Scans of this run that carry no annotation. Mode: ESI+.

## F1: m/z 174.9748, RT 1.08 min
strong (>30%): 88.958 122.950 138.947 156.963 174.973
medium (5-30%): 100.955 118.928 120.951 128.975 136.931 138.963 139.956 140.963 141.965 146.097 158.965 166.952 172.998
weak (<5%): 89.048

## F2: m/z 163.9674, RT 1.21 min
strong (>30%): 97.958 100.953 106.061 110.062 118.968 121.969 133.978 134.942
medium (5-30%): 95.101

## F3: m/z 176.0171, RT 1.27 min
strong (>30%): 55.959 97.960 122.946 131.020 134.947 138.951 140.960 156.965 157.970
medium (5-30%): 92.903 96.993 106.990 124.075 139.952 148.947 158.967

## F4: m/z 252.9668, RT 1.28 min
strong (>30%): 140.964 178.931 198.927 199.932 216.940 234.951
medium (5-30%): 55.965 115.965 138.934 148.913 150.968 156.978 166.957 167.915 168.011 168.977 174.980 180.948 181.927 183.908 186.916 190.921 198.951 200.952 217.940 218.920 236.942 237.899

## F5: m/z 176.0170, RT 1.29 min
strong (>30%): 120.956 122.949 138.952 156.962 159.978
medium (5-30%): 94.901 100.989 106.990 112.914 116.925 116.979 124.954 125.092 140.957 148.967 151.154 158.970

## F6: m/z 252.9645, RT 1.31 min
strong (>30%): 66.911 113.026 134.944 157.993 168.923 173.142 182.938 192.939 196.941 198.926 207.210 216.927 234.946
medium (5-30%): 92.046 170.008 183.913 191.948 198.833 200.093 200.882 203.937 205.044 213.919 217.940 218.952 235.954 236.951

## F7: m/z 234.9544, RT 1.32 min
strong (>30%): 121.102 124.974 125.946 136.921 150.960 152.955 156.953 161.957 161.985 164.978 166.960 168.972 173.915 183.067 187.014 187.949 193.905 198.933 200.937 210.954 211.950 212.964 214.959 215.891 216.943 222.943 223.919 234.956

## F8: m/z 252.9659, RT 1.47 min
strong (>30%): 133.913 155.921 163.965 183.916 198.928 204.939 216.942 233.876 234.952
medium (5-30%): 135.116 161.970 167.109 168.954 195.909 196.902 200.918 230.138 235.938 235.950 236.018 236.944 250.976

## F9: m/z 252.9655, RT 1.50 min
strong (>30%): 115.961 130.078 134.940 145.000 158.907 198.928 212.922 216.936 218.938 234.948
medium (5-30%): 132.902 138.960 183.919 184.973 185.930 197.016 199.935 200.929 203.173 208.930 214.922 216.972 218.882 219.937 232.958 235.948 236.957
weak (<5%): 198.977

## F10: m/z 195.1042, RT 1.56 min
strong (>30%): 91.059 105.069 108.094 138.957 140.957 153.051 153.068 154.933 156.958 168.912 174.970 179.068 182.959
medium (5-30%): 100.963 108.963 116.936 134.938 170.920

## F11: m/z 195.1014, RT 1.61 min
strong (>30%): 101.953 116.951 120.954 121.102 127.014 128.962 138.954 139.947 156.964 157.970 170.965 174.987 192.986
medium (5-30%): 65.911 158.844

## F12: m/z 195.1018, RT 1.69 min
strong (>30%): 100.976 116.929 120.953 131.951 138.952 138.972 147.975 156.969 174.974 176.899 179.071
medium (5-30%): 118.920 134.937 136.938

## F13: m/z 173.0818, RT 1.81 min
strong (>30%): 105.000 116.934 117.140 120.956 122.980 138.955 152.950 156.962 157.970 158.972

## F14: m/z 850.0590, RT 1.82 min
strong (>30%): 608.753 619.738 628.320 634.195 807.990 808.010 810.002
medium (5-30%): 676.929 695.747 741.714 776.012 806.997 808.980 809.028 847.918
weak (<5%): 208.983

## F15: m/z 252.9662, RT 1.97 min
strong (>30%): 89.965 147.955 163.038 165.021 167.918 198.931 199.928 201.921 216.942 234.953 235.938
medium (5-30%): 112.954 115.054 120.951 150.076 159.917 173.905 177.909 184.813 185.927 194.971 200.932 203.934 212.066 212.962 217.943 218.002 236.941

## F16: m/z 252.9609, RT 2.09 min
strong (>30%): 115.045 135.945 162.919 166.921 198.927 216.940 226.955 234.945
medium (5-30%): 138.988 150.912 150.960 156.976 167.921 182.905 185.924 196.924 199.924 199.944 200.939 212.922 217.926 218.935 222.928 234.897 235.948 236.979 249.154 250.857

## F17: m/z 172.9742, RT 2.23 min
strong (>30%): 53.066 110.010 116.975 120.953 130.010 134.945 138.953 152.955 154.955 156.963 171.030
medium (5-30%): 75.929 129.068 132.006 140.945

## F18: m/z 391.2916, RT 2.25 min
strong (>30%): 149.024
medium (5-30%): 121.045 152.960 194.988 236.921 276.851 276.924 291.886 292.859 294.971 295.159 296.878 301.229 327.175 330.390 336.872 340.381 354.897 363.053
weak (<5%): 327.243

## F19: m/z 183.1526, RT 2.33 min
strong (>30%): 88.954 98.963 100.963 101.951 102.920 115.967 116.975 120.952 126.967 133.977 134.947 134.986 137.974 138.965 142.982 146.957 148.964 152.950 154.982 156.961 164.942 169.075 174.993
medium (5-30%): 97.968 119.046 122.978 127.969 132.952

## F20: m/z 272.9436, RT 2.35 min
strong (>30%): 113.026 164.926 175.001 181.002 191.923 200.944 210.128 213.939 215.891 216.944 217.814 222.919 234.946 244.943 246.944 250.941 252.957 254.910 258.901 269.920
medium (5-30%): 215.105 230.078 256.088

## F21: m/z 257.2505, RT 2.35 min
strong (>30%): 101.925 105.067 111.016 140.916 145.974 146.923 151.945 152.950 162.129 176.936 182.945 183.910 185.133 198.924 200.930 209.929 211.154 212.916 220.903 228.141 235.935 239.975 252.954
medium (5-30%): 148.966 168.010 199.072 201.927 238.725

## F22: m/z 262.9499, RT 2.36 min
strong (>30%): 101.061 138.932 156.884 169.922 183.069 196.924 203.917 216.963 222.964 226.923 228.032 234.953 244.937 246.944 256.948 261.129 262.949
medium (5-30%): 134.942 176.944 178.943 183.913 184.970 187.033 202.926 236.936

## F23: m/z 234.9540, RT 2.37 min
strong (>30%): 112.990 116.946 128.959 136.921 147.943 161.960 166.957 170.970 173.026 178.927 208.919 210.931 213.081 216.933 232.964 234.958
medium (5-30%): 151.923 156.968 184.946

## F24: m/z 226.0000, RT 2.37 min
strong (>30%): 99.975 104.928 104.963 115.039 116.957 116.972 126.969 129.039 133.970 151.972 156.975 157.980 164.962 166.960 171.910 174.983
medium (5-30%): 84.960 110.970 114.951 118.974 134.937 138.969 148.952 175.981 189.918

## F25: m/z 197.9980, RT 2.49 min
strong (>30%): 116.932 120.955 123.955 138.952 152.956 156.964 158.967 174.968 175.976 179.061
medium (5-30%): 95.066 116.949 116.975 122.947 130.977 137.974 140.961 147.977 158.010

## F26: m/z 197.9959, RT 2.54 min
strong (>30%): 138.963 156.964 157.962 158.972 174.978
medium (5-30%): 100.937 120.042 120.951 140.959 143.856 176.989 179.060
weak (<5%): 189.151

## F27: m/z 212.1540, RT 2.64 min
strong (>30%): 106.961 120.949 122.965 134.939 136.919 138.962 150.968 152.950 176.981 184.973
medium (5-30%): 139.954 160.971 189.864

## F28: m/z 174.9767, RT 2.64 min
strong (>30%): 116.975 127.944 138.953 156.962 157.959 174.974
medium (5-30%): 63.913 90.903 99.967 110.014 113.951 124.073 133.931 134.947 140.945 150.012 150.955 151.935 157.111 158.967 168.959
weak (<5%): 111.958 155.191

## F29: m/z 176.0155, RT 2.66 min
strong (>30%): 138.958 139.967 156.961
medium (5-30%): 63.055 99.072 100.953 106.992 122.952 136.973 140.946 143.189 149.950 157.962 158.965 166.967

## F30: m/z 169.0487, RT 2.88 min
strong (>30%): 88.036 116.930 117.930 125.960 134.943 139.940
medium (5-30%): 116.055 142.856

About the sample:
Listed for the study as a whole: Acropora, Porites
MS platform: maXis
Study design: Coral holobionts on remote reef islands were sampled along transects across the interface with competing algae or other corals. Samples A to E run from coral, through the interaction zone, into the competitor. The study tests how self versus non-self interactions change the coral metabolome.
Extract: 70% methanol
Transect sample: B
Method: maXis qTOF positive mode
Material: coral or algae tissue disc
Setting: Flint island
Title: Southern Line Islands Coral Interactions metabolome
